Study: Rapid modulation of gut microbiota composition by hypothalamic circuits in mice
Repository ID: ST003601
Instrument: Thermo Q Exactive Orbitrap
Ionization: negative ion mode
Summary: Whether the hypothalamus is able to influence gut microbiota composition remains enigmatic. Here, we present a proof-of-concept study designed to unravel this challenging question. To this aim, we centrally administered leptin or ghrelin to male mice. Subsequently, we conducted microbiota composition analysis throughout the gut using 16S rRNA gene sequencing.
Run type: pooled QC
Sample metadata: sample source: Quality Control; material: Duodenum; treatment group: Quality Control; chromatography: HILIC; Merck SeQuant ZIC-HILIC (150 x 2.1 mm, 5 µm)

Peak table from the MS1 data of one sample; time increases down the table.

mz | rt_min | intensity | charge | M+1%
200.9952 | 7.29 | 8.7e4 | - | -
347.0258 | 7.29 | 5.6e4 | - | -
168.9821 | 7.29 | 5.1e4 | - | -
133.0084 | 7.29 | 5.1e4 | - | -
132.9743 | 7.29 | 4.0e4 | - | -
90.9867 | 7.29 | 3.7e4 | - | -
222.7653 | 7.34 | 7.4e5 | - | -
126.9236 | 7.34 | 6.4e5 | - | -
124.9256 | 7.34 | 6.0e5 | - | -
224.7633 | 7.34 | 5.8e5 | - | -
252.9353 | 7.34 | 5.8e5 | - | -
254.9333 | 7.34 | 5.2e5 | - | -
160.0448 | 7.34 | 3.9e5 | - | -
241.9801 | 7.34 | 2.2e5 | - | -
428.0131 | 7.34 | 2.1e5 | - | -
214.0574 | 7.34 | 1.8e5 | - | -
84.9912 | 7.34 | 1.8e5 | - | -
399.2754 | 7.34 | 1.4e5 | - | -
326.2086 | 7.34 | 1.2e5 | - | -
226.7615 | 7.34 | 1.1e5 | - | -
308.0773 | 7.34 | 1.1e5 | - | -
592.3642 | 7.34 | 1.1e5 | 2 | 95
303.2330 | 7.34 | 1.0e5 | - | -
131.0726 | 7.34 | 9.0e4 | - | -
144.0031 | 7.34 | 8.2e4 | - | -
172.0269 | 7.34 | 7.7e4 | - | -
73.9707 | 7.34 | 5.4e4 | - | -
112.0529 | 7.34 | 5.0e4 | - | -
184.9851 | 7.34 | 3.6e4 | - | -
85.0047 | 7.34 | 3.0e4 | - | -
303.0500 | 7.39 | 5.7e5 | - | -
277.1554 | 7.39 | 4.2e5 | - | -
249.0073 | 7.39 | 2.3e5 | - | -
305.0464 | 7.39 | 2.3e5 | - | -
152.9874 | 7.39 | 2.2e5 | - | -
133.0208 | 7.39 | 1.6e5 | - | -
133.0199 | 7.39 | 1.1e5 | - | -
130.0238 | 7.39 | 9.6e4 | - | -
244.9854 | 7.39 | 8.2e4 | - | -
126.0210 | 7.39 | 5.5e4 | - | -
